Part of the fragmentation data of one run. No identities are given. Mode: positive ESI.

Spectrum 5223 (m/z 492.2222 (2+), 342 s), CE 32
mz	72.0809	186.1241	214.1187	427.2147	427.7151	450.1951	451.2005	483.2204	532.2733	533.2739
I(rel)	70	100	38	100	26	26	22	48	31	38

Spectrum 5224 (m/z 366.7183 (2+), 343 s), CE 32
mz	72.0808	84.0808	87.0550	110.0710	156.0765	255.1786	278.1809	334.2368	349.6890	577.3585
I(rel)	33	63	33	54	100	34	40	37	24	29

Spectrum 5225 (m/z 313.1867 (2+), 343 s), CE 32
mz	72.0809	127.0868	169.0970	186.1239	214.1187	254.1498	295.1772	296.1599	299.0618	313.1879
I(rel)	30	42	16	100	62	56	16	21	46	75

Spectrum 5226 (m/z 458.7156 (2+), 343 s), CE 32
mz	72.0813	84.0449	84.0813	86.0964	88.0391	110.0713	129.1027	201.1244	443.7370
I(rel)	52	41	24	34	24	100	40	49	19

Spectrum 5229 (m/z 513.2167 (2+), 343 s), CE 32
mz	72.0810	86.0968	110.0715	186.1240	375.1645	439.6851	448.6923	504.2110	504.7060	513.2151
I(rel)	18	9	30	22	7	7	16	13	10	100

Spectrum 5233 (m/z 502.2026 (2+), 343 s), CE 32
mz	72.0809	87.0554	186.1243	428.6983	437.7028	450.1941	484.1914	484.6936	493.2115	493.7104
I(rel)	35	39	37	50	100	49	99	43	81	56

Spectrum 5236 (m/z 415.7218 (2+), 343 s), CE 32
mz	72.0809	127.0868	141.1025	169.0972	186.1239	214.1186	274.1874	403.2301	518.2580	617.3262
I(rel)	53	15	20	21	100	25	17	53	18	33

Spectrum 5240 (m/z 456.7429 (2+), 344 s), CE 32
mz	70.0653	84.0445	84.0809	86.0965	101.0712	110.0715	129.1022	201.1236	229.1172	456.7450
I(rel)	14	84	17	84	17	72	27	100	15	23

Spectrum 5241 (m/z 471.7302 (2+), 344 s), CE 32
mz	72.0809	88.0394	168.1133	169.0961	186.1235	187.1073	428.2141	471.7361	532.2734	647.3052
I(rel)	100	45	24	21	30	61	51	27	32	22

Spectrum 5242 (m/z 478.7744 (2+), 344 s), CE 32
mz	84.0446	84.0809	102.0549	110.0716	129.1024	130.0863	147.1132	204.1345	275.1713	478.7741
I(rel)	9	40	8	20	56	13	11	17	14	100

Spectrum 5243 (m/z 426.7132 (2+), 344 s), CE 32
mz	72.0810	186.1240	214.1185	274.1878	362.1916	362.6917	403.2297	426.7130	450.1974	830.4349
I(rel)	7	10	4	7	18	5	11	100	6	3

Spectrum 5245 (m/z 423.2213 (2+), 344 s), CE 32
mz	70.0654	72.0809	86.0970	110.0718	171.1492	187.1080	199.1439	532.2725	647.3010	648.3049
I(rel)	20	100	8	11	64	12	14	23	38	11

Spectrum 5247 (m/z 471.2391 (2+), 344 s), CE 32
mz	72.0809	88.0395	110.0717	168.1135	186.1241	187.1078	428.2154	471.2412	532.2688	647.2990
I(rel)	100	38	47	29	45	52	57	43	37	32

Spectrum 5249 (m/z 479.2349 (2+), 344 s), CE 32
mz	72.0809	84.0809	129.1024	141.1024	169.0972	186.1239	214.1186	532.2731	647.2999	746.3690
I(rel)	46	18	26	18	19	100	29	40	19	40

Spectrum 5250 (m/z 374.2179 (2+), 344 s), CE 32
mz	72.0809	84.0441	84.0810	110.0717	130.0502	148.0607	156.0770	187.1077	374.2184	532.2736
I(rel)	100	18	34	41	19	17	18	20	75	19

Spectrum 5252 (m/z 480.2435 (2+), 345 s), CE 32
mz	72.0808	127.0870	141.1018	169.0974	186.1238	214.1193	239.1526	532.2750	647.2930	746.3735
I(rel)	48	14	21	17	100	38	10	43	24	41

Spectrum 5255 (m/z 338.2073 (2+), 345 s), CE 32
mz	55.0544	72.0809	84.0440	84.0805	88.0392	102.0548	127.0861	130.0506	186.1238	205.5773
I(rel)	19	100	39	23	25	37	39	23	25	18

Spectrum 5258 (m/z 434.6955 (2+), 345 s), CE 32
mz	70.0653	72.0807	86.0966	110.0715	142.0471	201.1234	340.1587	361.1709	370.1741	434.6958
I(rel)	30	18	22	25	22	21	41	31	63	100

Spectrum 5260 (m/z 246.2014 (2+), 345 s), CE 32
mz	58.0654	84.0808	85.0285	112.1123	183.9126	213.9597	217.9541	237.6880	238.1915	363.2657
I(rel)	28	26	48	31	70	28	33	100	26	29

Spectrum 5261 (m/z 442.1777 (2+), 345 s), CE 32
mz	72.0809	84.0444	86.0963	110.0714	186.1239	214.1184	369.1534	378.1564	390.6745	398.6482
I(rel)	83	40	35	60	61	34	46	35	100	35

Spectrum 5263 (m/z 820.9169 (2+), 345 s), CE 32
mz	129.1025	147.0767	187.1078	215.1027	691.3431	738.8833	739.3685	747.8876	748.3728	820.9100
I(rel)	13	5	16	9	6	7	4	8	5	100

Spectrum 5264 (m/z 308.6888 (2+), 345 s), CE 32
mz	72.0807	110.0714	156.0777	218.8672	262.8900	299.6834	300.1845	308.6895	434.2890	479.3085
I(rel)	12	86	8	14	11	19	8	100	10	24

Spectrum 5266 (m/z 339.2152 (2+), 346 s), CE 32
mz	72.0812	84.0445	84.0811	110.0712	196.1438	257.1961	265.1911	279.1889	336.2544	339.2170
I(rel)	29	14	51	26	17	25	28	55	25	100

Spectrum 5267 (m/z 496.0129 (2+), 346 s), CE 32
mz	70.0653	72.0807	84.0445	84.0809	86.0964	101.0710	110.0713	129.1021	201.1221	481.8918
I(rel)	30	43	42	40	62	24	100	31	25	31

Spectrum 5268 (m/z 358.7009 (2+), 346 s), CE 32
mz	61.3146	72.0810	72.6293	96.6906	110.0716	140.5278	231.1040	302.8083	403.2311	406.0002
I(rel)	40	100	46	34	54	38	36	46	43	37

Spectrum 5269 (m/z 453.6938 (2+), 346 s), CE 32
mz	72.0807	84.0440	84.0806	86.0965	110.0714	129.1026	185.1661	408.2732	532.9478	533.2756
I(rel)	99	35	41	100	70	32	41	25	34	37

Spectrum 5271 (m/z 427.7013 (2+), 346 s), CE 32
mz	72.0809	84.0450	84.0809	86.0963	110.0718	129.1027	136.0764	186.1248	214.1197	362.6988
I(rel)	90	50	32	75	100	28	25	40	35	29

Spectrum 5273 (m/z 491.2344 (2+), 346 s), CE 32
mz	72.0807	84.0442	84.0809	86.0964	110.0717	112.1118	129.1384	186.1239	363.2630	491.2329
I(rel)	15	23	23	20	68	43	30	14	20	100

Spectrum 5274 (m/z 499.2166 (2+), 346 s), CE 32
mz	72.0809	84.0443	84.0813	86.0964	101.0712	102.0549	110.0715	129.1029	130.0500	185.1653
I(rel)	100	48	19	62	16	18	85	28	18	30

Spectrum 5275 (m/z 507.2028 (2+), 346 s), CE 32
mz	72.0809	84.0445	84.0807	86.0965	102.0549	110.0718	129.1023	130.0499	147.0759	185.1649
I(rel)	100	43	23	70	24	51	27	18	16	25

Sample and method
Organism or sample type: Homo sapiens
Instrument: Thermo Q Exactive HF-X Orbitrap
Preparation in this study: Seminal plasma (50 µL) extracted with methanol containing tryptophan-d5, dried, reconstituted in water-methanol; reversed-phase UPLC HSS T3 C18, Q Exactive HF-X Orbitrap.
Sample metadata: birth outcome: Live birth; clinical group: low semen quality; material: seminal plasma; chromatography: Reversed phase; Acquity UPLC HSS T3 C18 (100 x 2.1mm, 1.8um); seminal quality: LSQ
Title: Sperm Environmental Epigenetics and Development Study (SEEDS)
